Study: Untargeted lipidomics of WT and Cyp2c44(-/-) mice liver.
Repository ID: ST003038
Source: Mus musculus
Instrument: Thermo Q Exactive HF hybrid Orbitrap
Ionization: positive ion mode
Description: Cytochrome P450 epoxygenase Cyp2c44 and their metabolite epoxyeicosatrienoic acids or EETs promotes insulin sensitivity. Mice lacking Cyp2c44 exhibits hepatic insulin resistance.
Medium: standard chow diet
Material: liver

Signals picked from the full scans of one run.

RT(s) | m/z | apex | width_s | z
327 | 544.3359 | 8.1e6 | 5 | 1
327 | 560.3117 | 2.6e6 | 5 | -
327 | 638.4034 | 2.4e6 | 9 | 1
327 | 676.4186 | 1.8e6 | 10 | 1
327 | 1059.6626 | 1.6e6 | 4 | -
327 | 454.3875 | 1.0e6 | 6 | -
328 | 360.3623 | 2.1e6 | 5 | -
328 | 530.3232 | 1.5e6 | 4 | -
328 | 924.4728 | 1.0e6 | 19 | 1
329 | 626.3674 | 6.8e6 | 5 | 1
329 | 324.2897 | 5.8e6 | 5 | -
329 | 422.2898 | 1.1e6 | 7 | -
330 | 576.3298 | 2.0e6 | 6 | 1
330 | 505.4467 | 2.0e6 | 5 | -
330 | 454.4011 | 1.2e6 | 4 | -
330 | 444.3835 | 1.1e6 | 4 | -
330 | 363.3257 | 9.0e5 | 5 | -
331 | 440.3729 | 6.3e6 | 5 | 1
331 | 632.3930 | 4.1e6 | 4 | 1
331 | 694.4301 | 2.8e6 | 5 | 1
331 | 362.2172 | 2.5e6 | 60 | -
331 | 652.4193 | 1.9e6 | 9 | 1
331 | 566.3452 | 1.3e6 | 6 | -
331 | 730.4288 | 1.2e6 | 8 | 1
331 | 327.2896 | 1.0e6 | 5 | -
331 | 325.3101 | 1.0e6 | 8 | -
332 | 352.3202 | 1.4e6 | 5 | -
332 | 380.3370 | 1.1e6 | 4 | -
332 | 486.3451 | 1.0e6 | 5 | -
333 | 620.3931 | 6.2e6 | 7 | 1
333 | 606.3956 | 2.7e6 | 4 | -
333 | 552.3287 | 2.2e6 | 8 | 1
333 | 409.3309 | 1.3e6 | 7 | -
333 | 549.4730 | 1.3e6 | 7 | 1
333 | 598.3868 | 1.2e6 | 4 | -
334 | 959.6102 | 9.0e6 | 4 | 1
334 | 502.2894 | 1.9e6 | 6 | 1
334 | 339.2894 | 1.3e6 | 12 | -
334 | 506.3232 | 1.2e6 | 5 | -
334 | 487.3055 | 1.1e6 | 4 | -
334 | 420.3102 | 9.0e5 | 7 | -
335 | 540.3655 | 7.6e6 | 5 | 1
335 | 394.3676 | 4.6e6 | 5 | 1
335 | 395.3519 | 1.1e6 | 9 | -
335 | 486.3785 | 9.4e5 | 24 | -
336 | 424.2444 | 2.8e6 | 5 | 2
338 | 564.3298 | 7.9e6 | 7 | 1
338 | 622.3727 | 6.9e6 | 9 | 1
338 | 608.3926 | 6.7e6 | 6 | 1
338 | 411.3469 | 5.2e6 | 6 | 1
338 | 847.4839 | 3.2e6 | 6 | 1
338 | 428.3733 | 2.9e6 | 9 | 1
338 | 610.3727 | 1.9e6 | 6 | -
338 | 453.3936 | 1.2e6 | 6 | -
338 | 316.2848 | 9.1e5 | 6 | -
339 | 606.3764 | 5.5e6 | 6 | 1
339 | 436.3419 | 3.9e6 | 4 | -
339 | 652.3833 | 1.8e6 | 6 | 1
339 | 644.4114 | 1.3e6 | 4 | -
339 | 433.3295 | 1.3e6 | 7 | -
339 | 542.4410 | 9.6e5 | 34 | -
339 | 306.3004 | 9.1e5 | 27 | -
340 | 666.3991 | 4.2e6 | 7 | 1
340 | 624.3884 | 3.3e6 | 7 | 1
340 | 378.2121 | 2.8e6 | 60 | -
340 | 323.2947 | 1.6e6 | 8 | -
340 | 587.3520 | 1.2e6 | 5 | -
340 | 526.4308 | 1.1e6 | 8 | -
340 | 422.2900 | 1.1e6 | 7 | -
341 | 622.4091 | 7.2e6 | 6 | 1
341 | 638.4039 | 2.1e6 | 4 | -
341 | 734.4619 | 1.2e6 | 7 | 1
341 | 466.3886 | 9.5e5 | 5 | -
342 | 637.3064 | 3.4e6 | 5 | -
342 | 636.3880 | 2.8e6 | 8 | 1
343 | 578.3457 | 1.8e6 | 8 | 1
343 | 480.4165 | 1.1e6 | 4 | -
343 | 536.3709 | 9.3e5 | 7 | -
344 | 660.4241 | 4.5e6 | 5 | 1
344 | 644.3906 | 3.0e6 | 5 | -
344 | 666.4354 | 2.3e6 | 5 | -
344 | 616.3616 | 1.9e6 | 10 | 1
344 | 642.3760 | 1.8e6 | 4 | -
344 | 704.4514 | 1.5e6 | 8 | 1
344 | 548.3109 | 1.5e6 | 9 | -
344 | 490.3894 | 1.3e6 | 4 | -
344 | 648.3888 | 1.2e6 | 10 | -
344 | 416.3740 | 9.1e5 | 18 | -
345 | 520.3162 | 7.6e6 | 4 | -
345 | 518.3212 | 4.9e6 | 4 | -
345 | 688.4180 | 3.6e6 | 4 | -
345 | 420.3321 | 2.9e6 | 4 | 1
345 | 508.4471 | 2.7e6 | 5 | 1
345 | 580.3257 | 2.7e6 | 8 | 1
345 | 356.3526 | 2.4e6 | 5 | -
345 | 682.4052 | 2.3e6 | 4 | -
345 | 544.3370 | 2.2e6 | 4 | -
345 | 570.3535 | 1.8e6 | 6 | -
345 | 203.2236 | 1.6e6 | 6 | -
345 | 744.4452 | 1.4e6 | 5 | -
